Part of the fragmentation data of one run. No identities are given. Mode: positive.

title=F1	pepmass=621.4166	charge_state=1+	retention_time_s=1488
       MZ Abundance
  277.109       121
  287.344       431
  312.954       220
  321.043       117
  322.301       281
  329.164       175
  343.420       267
  361.368       170
  395.216       470
  405.278        99
  412.160       155
  422.304       224
  461.451       175
  462.084       208
  465.220       113
  475.175       705
  501.358       257
  504.201       416
  520.528       236
  522.329       249
  531.407       295
  541.617       363
  552.985       159
  553.486       207
  562.376       380
  563.003       171
  563.729       335
  574.888       417
  576.483       205
  578.110       219
  578.787       105
  581.455       405
  585.205       999
  602.890       420
  603.413       798
  608.031       352
//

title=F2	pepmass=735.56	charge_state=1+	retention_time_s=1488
       MZ Abundance
  295.127       132
  305.290       214
  309.260       228
  317.338       290
  326.199       392
  366.684       416
  371.236       197
  385.235       245
  403.307       485
  416.115       239
  437.275       408
  439.299       128
  463.475       423
  500.201       129
  505.583       358
  544.230       199
  545.341       288
  550.929       242
  568.173       228
  574.499       371
  575.197       297
  598.903       221
  603.347       350
  612.983       184
  624.283       201
  660.321       382
  663.507       298
  667.534       186
  675.307       658
  678.841       164
  696.763       302
  702.838       230
  703.353       303
  716.497       207
  717.116       720
  717.847       999
//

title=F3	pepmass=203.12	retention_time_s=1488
       MZ Abundance
   80.958        42
   97.036        21
  108.968        26
  116.871        46
  120.995       108
  123.035        20
  127.036       201
  131.975        63
  133.084       105
  143.138       116
  144.036        36
  146.084        54
  148.047        38
  157.102       137
  159.044        36
  160.115       118
  161.108       378
  162.070       405
  168.098        96
  174.170       192
  175.126       999
  185.013       594
  186.037       332
  188.028       471
//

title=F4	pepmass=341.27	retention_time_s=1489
       MZ Abundance
  108.010        49
  161.925        44
  168.976        40
  174.088       232
  214.267        38
  225.196        49
  227.235        47
  232.217        62
  234.891        40
  239.050        55
  244.209        64
  249.049        51
  256.016        79
  258.218        42
  262.290        39
  266.091        38
  269.070        53
  273.022       109
  281.325        93
  282.173       153
  283.100        63
  296.144       150
  297.190        59
  298.289       119
  299.150        81
  301.169        42
  305.231        81
  309.197        97
  312.106        39
  313.184        77
  314.230       132
  322.262        54
  323.101       999
  324.182       369
  324.971        70
  325.823        73
//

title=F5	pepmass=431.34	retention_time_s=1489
       MZ Abundance
  229.156        22
  245.260        24
  293.284        41
  295.146        31
  303.258        38
  308.289        26
  311.233        41
  327.128        31
  343.040        24
  345.361        36
  346.359        71
  351.294        46
  358.029        54
  362.808        71
  367.194        21
  369.409        39
  371.435        80
  373.150        63
  381.306        34
  385.340        20
  387.227        78
  389.214        26
  390.201        34
  395.242        54
  399.149        53
  403.198        51
  412.697       120
  413.282       999
  414.214       195
//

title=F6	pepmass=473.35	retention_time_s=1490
       MZ Abundance
  198.934        31
  211.136        71
  221.247        42
  252.751        32
  267.069        36
  318.284        70
  322.809        78
  327.181       132
  331.345        31
  332.244        34
  341.115        35
  345.069        37
  348.255        34
  353.348        35
  357.279        59
  373.260        53
  375.033       172
  391.483        36
  393.175        66
  394.241        48
  405.187        64
  411.334        81
  413.306       722
  415.158        50
  426.997        65
  429.036       182
  430.193       114
  431.172       806
  431.899        50
  433.851        55
  437.016       338
  443.258        46
  445.004       124
  455.184       999
  456.052        86
  457.311        92
//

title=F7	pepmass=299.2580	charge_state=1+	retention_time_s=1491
       MZ Abundance
  137.050        24
  149.087        35
  174.116        25
  186.970        27
  195.215        39
  199.235        44
  200.047        25
  203.083        29
  211.181        53
  213.012        67
  215.049        25
  227.070        71
  228.245        26
  239.110        35
  240.268        63
  243.201        73
  253.230        96
  254.008        22
  255.111        43
  256.146        81
  256.711        30
  257.227        66
  257.962        38
  263.254        61
  267.159        64
  271.044       106
  272.070        55
  277.920        29
  281.164       999
  282.013       161
  285.008        28
//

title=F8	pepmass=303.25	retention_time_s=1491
       MZ Abundance
  149.180        24
  190.052        32
  205.174        29
  214.090        23
  215.121        27
  229.111        32
  229.938        22
  231.059        33
  232.024        34
  233.151        28
  243.046        22
  245.217        37
  247.011        31
  257.149        29
  259.127        51
  260.188        61
  261.243        61
  266.736        25
  267.250        58
  275.157        44
  285.216       999
  286.102       131
//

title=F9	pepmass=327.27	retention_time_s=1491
       MZ Abundance
  126.083        24
  143.101        39
  151.011        42
  159.991        21
  171.010        25
  184.911        35
  213.808        20
  215.117        34
  218.027        31
  227.050        36
  241.229        37
  247.048        39
  249.166        80
  265.176        32
  268.251        44
  270.090        51
  271.332        58
  281.096       158
  282.129        51
  283.230        61
  284.158        22
  285.033        60
  285.944        45
  291.196        69
  292.058        47
  295.008        97
  300.292        31
  309.118       999
  310.098        85
//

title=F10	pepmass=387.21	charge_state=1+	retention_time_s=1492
       MZ Abundance
  259.270        21
  297.937        24
  326.930        26
  343.143        25
  349.170       999
  351.155       188
  355.186        27
  359.198        55
  368.177        21
  369.199       223
  370.242        74
  378.313        38
//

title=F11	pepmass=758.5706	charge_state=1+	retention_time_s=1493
       MZ Abundance
  236.797       135
  358.962       230
  371.250        46
  419.206       154
  436.359        96
  441.461       201
  452.250        72
  455.112       245
  476.329       166
  493.075       237
  509.376       148
  520.539       596
  598.333        65
  603.361       264
  612.253       483
  613.309       630
  616.297       117
  628.183       325
  631.205        66
  639.788       101
  642.194        91
  659.167       240
  685.994       263
  695.281        83
  699.378        77
  701.121       106
  715.514       483
  716.587       276
  721.899       214
  722.686       784
  730.102       371
  740.320       381
  741.275       999
//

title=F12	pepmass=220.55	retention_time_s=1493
       MZ Abundance
   97.108        51
  122.123        60
  123.993        37
  126.121        48
  134.083        26
  136.132        82
  136.992       144
  137.901        58
  145.809        52
  147.051        42
  149.057        81
  150.069       100
  151.134        63
  160.093        96
  161.042       125
  162.194       159
  163.064        93
  164.017       146
  174.200        30
  175.025       133
  176.083       179
  177.183       111
  178.170       331
  179.051       174
  180.196        97
  183.951        28
  189.062       153
  190.914       150
  192.080       172
  193.216        71
  201.966       654
  203.057       999
  204.047       394
  205.034       124
  206.146        55
  211.072        42
//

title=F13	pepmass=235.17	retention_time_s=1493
       MZ Abundance
   82.902        22
  137.146        45
  147.174        26
  148.813        38
  153.001        47
  161.161        30
  163.144       226
  164.067        55
  165.006       134
  175.184       330
  176.082        68
  176.997       149
  179.057       810
  189.005       139
  190.189       117
  191.110       158
  193.026       425
  194.034        25
  199.073        33
  205.130        25
  207.097       242
  217.150       999
  218.147        96
  219.891        51
//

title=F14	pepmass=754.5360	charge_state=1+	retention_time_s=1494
       MZ Abundance
  320.223        23
  348.187        24
  402.923        36
  490.388        20
  549.591        24
  561.073        28
  571.374       136
  673.402        40
  674.413        20
  686.110        46
  695.335       999
  718.133        44
  726.499        30
  736.185        64
//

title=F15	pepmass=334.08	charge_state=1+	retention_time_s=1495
       MZ Abundance
  196.171       134
  220.915        99
  246.120       176
  259.167       163
  260.224       147
  271.117       176
  271.933       206
  273.293       161
  274.036       118
  287.215       106
  288.062       500
  290.193       211
  291.207       124
  298.167       195
  304.299       159
  305.162       374
  306.137       113
  315.081       570
  316.081       999
  317.062       180
//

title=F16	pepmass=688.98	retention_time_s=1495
       MZ Abundance
  248.115       127
  325.108       115
  354.965       256
  393.144       193
  398.279       121
  431.399       185
  465.549       351
  476.374       116
  478.282       147
  487.366       183
  499.501       294
  512.556       191
  525.192       113
  547.086       128
  549.256       227
  556.597       659
  560.446       137
  570.897       235
  572.261       164
  598.419       294
  601.329       295
  602.228       179
  609.962       346
  620.009       168
  621.070       550
  638.501       181
  642.353       133
  643.377       276
  645.203       789
  651.987       999
  653.123       209
  653.969       202
  659.903       256
  661.171       268
  670.629       571
  671.506       222
//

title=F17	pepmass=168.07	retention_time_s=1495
       MZ Abundance
   69.094        26
   95.930        57
   98.030       200
  108.044       138
  108.985       218
  110.046        26
  121.997        28
  123.890       189
  125.065        72
  125.910       999
  126.889       132
  136.160        28
  137.124        25
  138.044       516
  140.010       219
  150.000       644
  151.161       182
//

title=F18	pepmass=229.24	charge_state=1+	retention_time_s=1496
       MZ Abundance
   87.960       230
   88.973        85
  101.983       258
  102.999       125
  116.063       308
  116.931       123
  123.979        41
  128.929        47
  130.085        70
  131.069        46
  138.914        47
  144.019        85
  145.150        83
  159.150       165
  169.002        56
  170.043        99
  173.091       105
  183.231        77
  184.209        88
  187.150       165
  193.129        53
  201.146       242
  211.062       999
  212.161       136
  214.174        76
//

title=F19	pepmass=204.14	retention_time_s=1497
       MZ Abundance
  125.997       729
  137.958       126
  144.106        75
  144.902        31
  148.154        37
  159.838        26
  161.980        59
  163.182        60
  167.947       389
  175.162        40
  176.113        42
  185.986       999
  187.152        43
  189.074       250
//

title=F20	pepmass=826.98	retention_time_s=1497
       MZ Abundance
  255.248        97
  344.034       218
  441.451       209
  442.124        93
  452.041        41
  461.288        65
  469.107        73
  517.219       152
  533.960        52
  543.057       171
  550.255       162
  574.052       281
  586.250        26
  680.237       157
  681.070       120
  692.290        83
  694.649       174
  713.167        29
  741.477       169
  747.044        94
  752.238       188
  764.251       213
  768.288       125
  781.529       180
  782.586       120
  783.253       134
  790.490       250
  791.448       142
  795.303       218
  808.110       358
  809.260       999
  810.651       322
//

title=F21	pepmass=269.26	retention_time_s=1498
       MZ Abundance
  105.056        49
  127.063        38
  142.916        49
  145.148        48
  146.959        34
  149.008        57
  151.153        21
  155.114        30
  158.094        29
  159.086        22
  166.050        51
  170.094        25
  185.045        35
  191.047        61
  194.020        56
  195.029       339
  197.166        36
  199.206       104
  200.180        70
  210.016        87
  212.215        54
  213.208        50
  223.010        52
  224.103        60
  225.154        63
  226.090        89
  227.033       152
  227.888       142
  233.173       150
  237.020        67
  239.969        86
  241.107       259
  242.150       190
  251.117       999
  252.098       171
  254.129        71
//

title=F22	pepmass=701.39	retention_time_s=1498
       MZ Abundance
  321.116        35
  333.173       185
  344.877        56
  389.195        47
  407.778        67
  431.320        77
  444.394       111
  445.166       237
  459.177        71
  484.075        79
  509.366       110
  513.034        61
  529.327       104
  547.100       123
  563.144        82
  564.485       138
  569.456        89
  575.157        69
  585.168       157
  586.108       165
  602.207        44
  610.703        75
  620.487        82
  621.780        67
  633.300       122
  633.958        41
  639.211        48
  642.948        83
  655.028       262
  657.144        71
  657.789       180
  664.424       160
  665.251       123
  666.362        65
  683.033       999
  683.850       142
//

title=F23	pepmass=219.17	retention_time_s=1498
       MZ Abundance
   82.914        21
  108.924        30
  125.076        20
  126.916        21
  133.160        22
  135.104        35
  145.051        31
  147.125        28
  151.152        47
  158.953        22
  159.995        44
  161.122        41
  174.103        37
  176.134        32
  177.028       118
  179.211        23
  187.079        27
  189.137        69
  190.000        36
  191.021       130
  201.037       268
  203.024       999
  204.194        21
//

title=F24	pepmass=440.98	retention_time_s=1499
       MZ Abundance
  200.993        88
  214.197        97
  215.266        69
  225.001        67
  227.115        84
  261.234       134
  269.184        88
  283.004        72
  299.152        85
  301.075        71
  313.234        74
  315.272        88
  330.160        65
  333.200        69
  335.076        92
  337.209        80
  338.146       109
  347.354        67
  348.202       127
  352.261       152
  361.345       146
  369.113       104
  376.082        91
  379.359       101
  380.203       126
  381.225       125
  382.039       105
  395.224       189
  396.204       162
  397.308       422
  398.020       151
  405.270        74
  408.073        90
  413.001       145
  422.117       612
  423.022       999
//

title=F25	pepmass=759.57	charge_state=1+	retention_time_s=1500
       MZ Abundance
  305.998       206
  309.063       407
  363.062       364
  366.917        47
  395.249       206
  404.953       255
  409.067       240
  454.368       968
  469.457       600
  479.545       140
  524.917        57
  531.211       103
  553.296       658
  596.722       321
  603.000        38
  604.389       303
  613.027       570
  626.364       124
  627.417        72
  639.681       350
  641.330       471
  658.583        46
  661.073       396
  679.947       103
  688.262       288
  697.195       192
  698.268       999
  699.509       681
  701.258       623
  713.292       212
  715.213       743
  731.186       289
  740.917       914
  742.494       202
  745.406       350
//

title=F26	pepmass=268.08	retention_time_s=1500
       MZ Abundance
  135.963        26
  160.090        27
  174.103        24
  193.996       999
  208.125        52
  209.013        22
  212.949        23
  222.074        27
  224.132        75
  225.189        31
  236.272        22
  238.972        31
  239.970        48
  250.086       281
  251.142        32
//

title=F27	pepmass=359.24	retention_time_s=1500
       MZ Abundance
  113.958       104
  123.157        52
  185.872        73
  189.098        54
  215.015        63
  216.170        89
  226.262        81
  229.221       129
  231.131       108
  235.268        51
  238.154        75
  241.107        98
  246.203       209
  257.257        58
  257.979       130
  260.097        51
  273.000        79
  288.271       234
  290.132        68
  297.298       117
  301.074        53
  313.248       488
  314.260       299
  315.222       185
  316.124       102
  317.260       156
  321.286        60
  323.074        72
  324.180       140
  327.246        89
  331.248       247
  332.216        86
  340.265       143
  341.197       999
  342.141       422
  344.983       132
//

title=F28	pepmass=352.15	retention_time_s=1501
       MZ Abundance
  130.052        54
  149.162        75
  210.157        92
  222.146       115
  242.104       103
  249.103       101
  252.143        62
  254.266        62
  257.160       103
  261.132        65
  265.262        80
  269.322        69
  274.338       118
  279.067        87
  282.027        68
  290.162       133
  291.257       190
  292.163       155
  293.003       272
  296.106       145
  301.181        62
  305.976       136
  307.263       151
  308.110       365
  309.219       415
  311.219        84
  316.306       234
  320.056       229
  321.329        81
  324.280       231
  333.175       246
  334.125       999
  335.197       335
  336.415       111
  337.381       166
  352.149       234
//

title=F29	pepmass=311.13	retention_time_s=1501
       MZ Abundance
  142.834       999
  153.193        21
  216.238        24
  226.007        49
  227.028        27
  229.153        21
  242.974        23
  249.152        21
  251.068        23
  251.863        48
  257.163        27
  265.227       110
  266.012        41
  267.202        31
  269.065        82
  275.242        60
  279.215        31
  282.055        56
  283.214        72
  293.121       650
  294.294       108
//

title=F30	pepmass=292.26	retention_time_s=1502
       MZ Abundance
  190.117        24
  219.129       999
  233.200        38
  246.151        33
  246.967        41
  248.139        42
  250.171       112
  251.197        31
  264.116        83
  265.278        33
  274.032       236
  275.090       152
  277.120        51
//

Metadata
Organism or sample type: Ircinia campana
Acquired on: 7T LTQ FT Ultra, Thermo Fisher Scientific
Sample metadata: setting: near-shore hard bottom reef; treatment: exhalent seawater; material: seawater dissolved organic matter extract; method: reverse phase LC, positive ESI, FT-ICR
Title: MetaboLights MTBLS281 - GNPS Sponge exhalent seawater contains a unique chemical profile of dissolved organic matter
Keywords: Coral reef sea water
Repository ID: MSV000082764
